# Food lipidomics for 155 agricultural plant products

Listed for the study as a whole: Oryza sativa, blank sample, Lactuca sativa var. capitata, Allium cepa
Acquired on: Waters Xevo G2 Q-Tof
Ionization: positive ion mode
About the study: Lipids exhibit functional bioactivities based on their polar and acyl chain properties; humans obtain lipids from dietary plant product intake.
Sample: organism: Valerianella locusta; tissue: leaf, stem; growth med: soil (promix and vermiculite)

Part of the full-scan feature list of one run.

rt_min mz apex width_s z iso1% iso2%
2.98 170.1306 6.0e2 6 - - -
2.98 628.4850 4.4e2 4 - - -
2.98 770.5107 3.8e2 6 - - -
2.99 902.6242 8.0e2 9 - - -
2.99 425.2802 2.6e2 9 - - -
3.01 794.5381 1.5e3 10 - - -
3.01 795.5214 9.6e2 9 - - -
3.01 397.3307 5.5e2 7 - - -
3.01 149.9291 5.0e2 4 - - -
3.01 221.1538 4.8e2 8 - - -
3.01 118.0873 2.7e2 8 - - -
3.02 432.7886 7.6e2 6 - - -
3.02 866.5991 7.1e2 8 - - -
3.03 241.2015 3.3e2 11 - - -
3.03 821.5699 2.8e2 12 - - -
3.03 660.4544 2.6e2 11 - - -
3.03 331.2688 2.6e2 9 - - -
3.05 420.7777 1.4e3 5 - - -
3.05 350.2612 9.2e2 9 - - -
3.05 491.3526 5.8e2 5 - - -
3.05 683.5274 4.3e2 6 - - -
3.05 147.9370 3.3e2 6 - - -
3.08 685.5389 1.3e3 8 - - -
3.08 843.5575 7.7e2 7 - - -
3.08 784.5738 6.9e2 6 - - -
3.08 618.4187 4.2e2 17 - - -
3.08 617.4282 4.0e2 11 - - -
3.11 772.5610 1.6e3 16 1 46 -
3.11 181.1227 1.4e3 17 - - -
3.11 449.3368 1.3e3 9 - - -
3.11 191.0688 1.3e3 7 - - -
3.11 924.5829 1.1e3 9 - - -
3.11 760.4991 9.8e2 6 - - -
3.11 782.5477 7.9e2 15 - - -
3.11 799.6025 6.5e2 9 - - -
3.11 149.9327 5.6e2 18 - - -
3.11 831.5317 4.7e2 9 - - -
3.11 251.1282 3.8e2 8 - - -
3.14 836.5645 1.6e3 7 - - -
3.14 411.7858 1.2e3 9 - - -
3.14 613.4734 1.2e3 7 - - -
3.14 791.5318 9.8e2 15 - - -
3.14 304.2663 7.9e2 14 - - -
3.14 771.5240 6.7e2 10 - - -
3.14 429.7936 6.3e2 19 - - -
3.14 450.3549 4.4e2 9 - - -
3.14 171.1501 3.1e2 13 - - -
3.16 770.5347 1.0e3 12 - - -
3.17 825.5743 5.7e2 8 - - -
3.19 431.8090 9.6e2 6 - - -
3.19 801.5571 7.9e2 13 - - -
3.19 843.5828 7.8e2 11 1 31 -
3.19 142.0272 7.5e2 7 - - -
3.19 804.5194 7.3e2 14 - - -
3.19 338.2620 6.5e2 7 - - -
3.19 860.5938 4.7e2 9 - - -
3.19 754.5206 4.7e2 20 - - -
3.19 188.9615 4.6e2 4 - - -
3.19 819.5317 4.2e2 13 - - -
3.22 782.5153 1.3e3 14 - - -
3.22 719.4734 1.3e3 7 - - -
3.22 847.5781 9.2e2 7 - - -
3.22 819.5601 8.6e2 16 - - -
3.22 836.5441 5.1e2 9 - - -
3.22 422.2748 4.9e2 14 - - -
3.22 842.6097 4.2e2 14 - - -
3.22 443.8111 3.8e2 7 - - -
3.22 853.5710 3.4e2 17 - - -
3.22 925.6007 2.8e2 15 - - -
3.26 770.5501 5.7e2 18 - - -
3.26 188.9539 3.6e2 16 - - -
3.29 748.4876 9.2e2 15 - - -
3.29 853.6124 7.3e2 9 - - -
3.29 816.5826 3.3e2 14 - - -
3.31 190.9609 6.5e2 11 - - -
3.31 837.5126 6.2e2 20 - - -
3.31 817.5511 4.9e2 23 - - -
3.34 821.5483 8.7e2 18 - - -
3.34 756.5525 6.2e2 16 - - -
3.37 717.4719 1.4e3 8 - - -
3.37 758.5115 8.1e2 17 - - -
3.37 810.5171 6.1e2 11 - - -
3.37 690.5053 5.3e2 32 - - -
3.37 716.5171 4.4e2 14 - - -
3.37 783.5792 3.7e2 18 - - -
3.41 599.4220 7.8e2 9 - - -
3.44 135.1159 1.6e3 9 - - -
3.44 322.2702 9.5e2 13 - - -
3.55 861.5604 1.3e3 13 - - -
3.55 794.5432 1.1e3 13 - - -
3.55 795.5317 6.7e2 11 - - -
3.55 1495.0383 5.8e2 11 - - -
3.59 1527.0327 1.4e3 9 - - -
3.59 779.8363 7.5e2 11 - - -
3.66 149.0225 5.4e2 17 - - -
3.70 810.5671 1.2e3 21 - - -
3.70 779.6664 6.4e2 13 - - -
3.73 424.7907 1.2e3 21 - - -
3.73 713.4930 7.9e2 9 - - -
3.73 190.9600 4.4e2 13 - - -
3.77 781.6967 7.1e2 20 - - -
3.81 726.5257 1.3e3 15 - - -
3.84 1451.0258 1.6e3 15 - - -
3.84 600.5079 1.2e3 13 - - -
3.84 905.5701 1.0e3 9 - - -
3.84 1485.0545 9.2e2 21 - - -
3.84 1475.0040 7.4e2 15 - - -
3.88 752.5428 1.6e3 17 - - -
3.88 860.5973 1.4e3 9 - - -
3.88 1453.0344 1.0e3 13 - - -
3.91 551.4306 1.6e3 13 - - -
3.91 1485.1130 8.3e2 13 - - -
3.95 798.5506 4.6e2 19 - - -
3.99 1561.1289 1.4e3 15 - - -
4.02 579.5313 1.1e3 11 - - -
4.02 783.7017 8.0e2 8 - - -
4.06 334.2676 1.6e3 15 - - -
4.06 404.7753 1.5e3 6 2 73 -
4.06 149.9342 5.7e2 19 - - -
4.06 805.5674 3.1e2 13 - - -
4.09 690.5094 1.4e3 9 - - -
4.09 903.5571 1.3e3 9 - - -
4.13 911.6901 9.9e2 11 - - -
4.17 184.0731 1.4e3 32 - - -
4.17 759.7173 1.3e3 9 - - -
4.17 1529.1054 1.3e3 20 - - -
4.17 576.4981 1.2e3 11 - - -
4.20 1504.1174 7.5e2 13 1 61 -
4.20 1473.0360 7.4e2 15 - - -
4.20 758.2293 6.6e2 13 - - -
4.24 1447.0555 9.6e2 6 - - -
4.24 1546.1443 3.8e2 11 - - -
4.27 1569.1762 1.6e3 10 - - -
4.27 689.4998 1.1e3 9 - - -
4.27 1526.1281 7.9e2 11 - - -
4.27 601.5280 6.2e2 15 - - -
4.27 792.5717 6.0e2 10 - - -
4.27 1567.1443 5.9e2 13 - - -
4.27 690.5226 5.2e2 9 - - -
4.27 738.5063 5.0e2 17 - - -
4.31 784.3881 9.3e2 12 3 92 -
4.31 715.4922 4.9e2 17 - - -
4.31 170.1329 3.1e2 24 - - -
4.34 147.9317 8.8e2 17 - - -
4.34 903.5696 8.4e2 8 - - -
4.34 149.0247 4.8e2 29 - - -
4.34 603.5347 3.9e2 23 - - -
4.38 1533.1225 9.3e2 17 - - -
4.38 827.6084 4.4e2 22 - - -
4.48 868.6502 1.5e3 31 - - -
4.48 553.4416 5.1e2 16 - - -
4.48 190.9608 3.3e2 15 - - -
4.50 952.5106 1.0e3 13 - - -
4.50 839.6273 9.6e2 9 - - -
4.50 842.6564 5.1e2 17 - - -
4.57 457.8396 1.1e3 8 - - -
4.57 735.5651 4.4e2 9 - - -
4.57 715.5068 3.9e2 19 - - -
4.57 947.6076 2.9e2 10 - - -
4.61 606.5111 1.5e3 12 - - -
4.61 824.6068 1.5e3 13 1 57 -
4.61 445.3630 8.4e2 11 - - -
4.61 995.6608 4.4e2 17 - - -
4.64 818.6336 1.5e3 8 - - -
4.64 809.5925 1.4e3 5 - - -
4.64 507.4350 1.3e3 8 - - -
4.64 945.5774 1.2e3 8 - - -
4.64 947.5710 6.0e2 11 - - -
4.64 758.4630 5.9e2 15 - - -
4.64 938.7512 5.0e2 11 - - -
4.70 907.6854 1.5e3 5 - - -
4.70 965.5730 1.5e3 7 - - -
4.70 926.5372 3.7e2 8 - - -
4.72 882.6549 9.8e2 11 1 55 -
4.72 924.7112 6.4e2 12 - - -
4.72 854.6369 4.8e2 8 - - -
4.76 527.4810 1.5e3 10 - - -
4.76 699.3930 7.4e2 7 - - -
4.76 919.5735 4.9e2 14 - - -
4.79 838.6368 1.4e3 12 1 70 -
4.79 842.6355 8.7e2 12 - - -
4.79 929.5336 3.4e2 14 - - -
4.83 575.5066 7.3e2 14 - - -
4.87 391.2830 1.5e3 31 - - -
4.87 188.9586 7.7e2 43 - - -
4.87 675.5729 5.2e2 10 - - -
4.87 745.5874 4.6e2 19 - - -
4.89 904.5834 9.7e2 14 - - -
4.89 950.5758 8.7e2 13 - - -
4.89 509.4597 6.5e2 8 - - -
4.89 747.5972 3.2e2 11 - - -
4.93 887.5462 1.4e3 11 - - -
4.93 690.5049 9.7e2 50 - - -
4.93 448.8397 8.4e2 12 - - -
4.93 895.5332 8.2e2 7 - - -
4.93 584.5272 7.0e2 6 - - -
4.93 949.6158 5.1e2 10 - - -
4.93 662.5629 4.2e2 15 - - -
4.94 714.4928 7.6e2 11 - - -
4.94 834.5977 6.4e2 14 - - -
4.94 661.5404 5.7e2 7 - - -
4.94 378.3332 4.8e2 7 - - -
4.94 465.8401 4.4e2 6 - - -
4.94 567.3940 4.3e2 7 - - -
4.96 869.6472 1.0e3 4 - - -
4.96 776.5925 4.2e2 15 - - -
4.96 171.1481 4.2e2 20 - - -
4.96 840.6014 4.0e2 6 - - -
4.98 996.6995 1.2e3 9 - - -
4.98 552.4954 9.4e2 6 - - -
4.98 190.9584 5.2e2 31 - - -
4.98 533.4497 5.1e2 6 - - -
4.98 926.7101 4.6e2 4 - - -
4.98 581.4452 3.9e2 11 - - -
4.98 816.5563 3.0e2 7 - - -
4.99 779.5338 8.8e2 10 - - -
4.99 170.1283 7.0e2 26 - - -
4.99 912.5543 5.8e2 16 - - -
4.99 657.5782 5.8e2 6 - - -
5.01 886.5634 1.1e3 25 - - -
5.01 777.5976 5.9e2 9 - - -
5.01 846.6674 3.8e2 17 - - -
5.01 799.5785 3.1e2 11 - - -
5.05 818.6725 7.3e2 9 - - -
5.05 170.1234 6.2e2 10 - - -
5.05 688.4914 4.8e2 12 - - -
5.05 775.6001 4.4e2 6 - - -
5.05 598.4293 4.3e2 11 - - -
5.09 818.6290 4.4e2 12 - - -
5.12 537.4797 1.2e3 10 - - -
5.12 188.9609 6.8e2 10 - - -
5.12 638.5553 5.4e2 11 - - -
5.14 939.6930 6.2e2 10 - - -
5.21 895.7677 8.7e2 9 - - -
5.21 894.7845 8.0e2 9 - - -
5.23 895.1266 6.1e2 7 - - -
5.23 896.6750 4.5e2 5 - - -
5.23 897.7252 2.7e2 9 - - -
5.26 887.5828 8.0e2 16 - - -
5.26 1000.7443 7.0e2 7 - - -
5.26 981.5219 6.2e2 9 - - -
5.26 925.5410 5.6e2 13 - - -
5.26 580.5394 4.9e2 16 - - -
5.26 870.6803 3.0e2 13 - - -
5.30 787.5907 1.2e3 17 - - -
5.30 951.6068 1.0e3 9 - - -
5.30 781.5439 9.0e2 12 - - -
5.30 460.3687 7.3e2 10 - - -
5.30 897.6570 4.0e2 13 - - -
5.33 779.5415 8.4e2 8 - - -
5.33 783.5930 7.3e2 16 - - -
5.33 188.9589 6.2e2 10 - - -
5.33 975.7341 6.1e2 12 - - -
5.33 688.4889 5.8e2 41 - - -
5.33 916.5083 3.7e2 8 - - -
5.37 569.4257 1.2e3 8 - - -
5.37 869.6331 4.8e2 13 - - -
5.37 170.1258 4.7e2 34 - - -
5.37 804.6407 4.4e2 10 - - -
5.37 425.2901 3.9e2 16 - - -
5.37 1066.7637 3.7e2 10 - - -
5.37 862.6251 3.2e2 20 - - -
5.40 391.2854 1.1e3 12 - - -
5.40 577.5159 1.0e3 10 - - -
5.40 597.4288 1.0e3 14 - - -
5.40 790.6107 4.6e2 18 - - -
5.40 598.4714 3.3e2 17 - - -
5.40 129.1035 3.2e2 10 - - -
5.40 924.7301 2.7e2 18 - - -
5.44 757.5587 1.5e3 39 - - -
5.44 748.6098 1.2e3 10 - - -
5.44 993.7758 6.3e2 11 - - -
5.44 872.6733 4.3e2 18 - - -
5.44 691.5058 3.4e2 23 - - -
5.44 149.0182 3.1e2 18 - - -
5.47 784.5880 1.1e3 27 - - -
5.47 1027.7698 5.7e2 10 - - -
5.47 868.6488 5.5e2 17 - - -
5.50 904.5723 8.1e2 16 - - -
5.55 568.4178 8.6e2 8 - - -
5.55 690.5039 8.3e2 30 - - -
5.55 858.6267 5.6e2 23 - - -
5.55 714.4916 5.2e2 9 - - -
5.55 803.6461 2.7e2 21 - - -
5.58 952.5940 1.6e3 24 - - -
5.58 784.5753 1.4e3 33 1 40 -
5.58 870.6273 1.3e3 21 - - -
5.58 896.6845 6.7e2 19 - - -
5.58 852.6541 3.2e2 9 - - -
5.60 593.6006 1.4e3 6 - - -
5.60 569.4366 7.9e2 11 1 22 -
5.60 783.5815 7.6e2 12 - - -
5.60 818.6663 7.4e2 9 - - -
5.60 170.1301 5.9e2 29 - - -
5.60 813.6415 5.8e2 28 - - -
5.60 171.1458 3.9e2 16 - - -
5.63 147.9305 1.2e3 21 - - -
5.63 588.5278 6.6e2 13 - - -
5.63 188.9564 6.1e2 15 - - -
5.63 910.6936 3.5e2 12 - - -
5.63 848.5630 3.0e2 11 - - -
5.63 710.4843 2.8e2 12 - - -
5.65 391.2789 9.3e2 8 - - -
5.65 813.6075 8.6e2 13 - - -
5.65 906.7298 5.3e2 11 - - -
5.65 788.5275 5.1e2 4 - - -
5.65 555.4476 5.0e2 26 - - -
5.68 898.6981 7.2e2 9 1 75 -
5.68 424.7877 6.5e2 19 - - -
5.70 995.7820 8.9e2 8 - - -
5.70 761.5911 6.6e2 17 - - -
5.70 455.8450 3.3e2 21 - - -
5.70 536.4455 3.3e2 12 - - -
5.70 426.3058 3.0e2 10 - - -
5.72 1071.7959 1.3e3 8 - - -
5.72 850.5989 4.8e2 8 - - -
5.72 1001.7682 4.7e2 13 - - -
5.72 1028.7683 4.5e2 13 - - -
5.72 806.5340 4.4e2 16 - - -
5.72 962.7434 2.9e2 18 - - -
5.76 647.5600 8.4e2 7 - - -
5.76 1003.7732 8.1e2 15 1 78 -
5.78 424.7956 1.0e3 14 - - -
5.78 1000.7420 6.3e2 15 - - -
5.78 1070.8041 5.3e2 9 - - -
5.78 890.5703 4.3e2 7 - - -
5.78 1193.8341 3.8e2 13 - - -
5.80 448.8340 7.9e2 13 - - -
5.80 991.6235 6.3e2 7 - - -
5.80 170.1332 4.0e2 8 - - -
5.80 560.5047 3.0e2 5 - - -
5.80 207.1548 2.7e2 13 - - -
5.82 391.2877 8.8e2 8 - - -
5.82 449.3421 8.6e2 5 - - -
5.82 1057.7399 6.3e2 3 - - -
5.82 279.1534 3.6e2 12 - - -
5.82 892.5210 3.6e2 13 - - -
5.84 778.5332 1.3e3 19 - - -
5.84 784.5893 1.1e3 4 - - -
5.84 378.3279 7.3e2 4 - - -
5.84 190.9572 6.7e2 41 - - -
5.84 874.6026 6.3e2 7 - - -
5.84 425.2974 5.0e2 20 - - -
5.84 926.7473 3.5e2 16 - - -
5.84 1021.7950 3.4e2 9 - - -
5.84 118.0850 2.7e2 9 - - -
5.86 706.6334 1.1e3 6 - - -
5.86 901.5413 9.4e2 12 - - -
5.86 786.6039 7.6e2 19 - - -
5.86 935.5837 7.2e2 9 - - -
5.86 909.5296 5.5e2 34 - - -
5.86 802.6295 5.4e2 4 - - -
5.86 778.0287 3.8e2 8 - - -
5.86 910.7113 2.6e2 8 - - -
5.88 936.6038 1.0e3 4 - - -
5.88 908.5220 4.7e2 19 - - -
5.91 188.9588 8.6e2 14 - - -
5.91 827.6457 8.4e2 12 - - -
5.91 786.5914 7.8e2 14 - - -
5.91 575.5018 7.2e2 13 - - -
5.91 536.4335 7.0e2 18 - - -
5.91 688.4808 5.0e2 19 - - -
5.91 576.5283 3.6e2 12 - - -
5.91 844.5897 2.8e2 14 - - -
5.94 425.7995 1.0e3 14 - - -
5.94 882.7044 9.1e2 6 - - -
5.94 426.2949 6.8e2 20 - - -
5.94 801.6624 6.0e2 13 - - -
5.94 697.4773 4.1e2 14 - - -
5.94 871.7069 4.0e2 17 - - -
5.94 896.5659 3.3e2 17 - - -
5.94 414.2964 3.3e2 10 - - -
5.94 808.5441 2.9e2 11 - - -
5.98 979.7529 1.6e3 9 - - -
5.98 824.6819 1.3e3 11 - - -
5.98 913.7102 1.3e3 10 - - -
5.98 391.2861 8.7e2 19 - - -
5.98 170.1293 5.5e2 30 - - -
5.98 908.5336 3.6e2 8 - - -
6.01 690.5106 1.2e3 45 - - -
6.01 787.6040 8.0e2 21 1 73 -
6.01 597.4664 7.2e2 14 - - -
6.01 875.4904 3.1e2 14 - - -
6.05 424.7902 4.0e2 8 - - -
6.05 575.5116 3.6e2 22 - - -
6.05 964.6039 2.8e2 19 - - -
6.07 874.3702 6.9e2 10 - - -
6.07 906.7098 2.8e2 12 - - -
6.09 1054.8004 6.2e2 8 - - -
6.09 816.6646 5.1e2 8 - - -
6.11 1442.9206 5.4e2 12 - - -
6.11 697.4914 2.6e2 27 - - -
6.14 570.4575 8.2e2 10 1 45 -
6.14 943.7427 8.2e2 7 - - -
6.14 784.5449 6.9e2 15 - - -
6.14 241.2033 4.2e2 14 - - -
6.14 873.0916 3.6e2 12 - - -
6.14 815.6070 3.2e2 22 - - -
6.18 1459.9514 1.4e3 15 - - -
6.18 823.6656 1.3e3 6 - - -
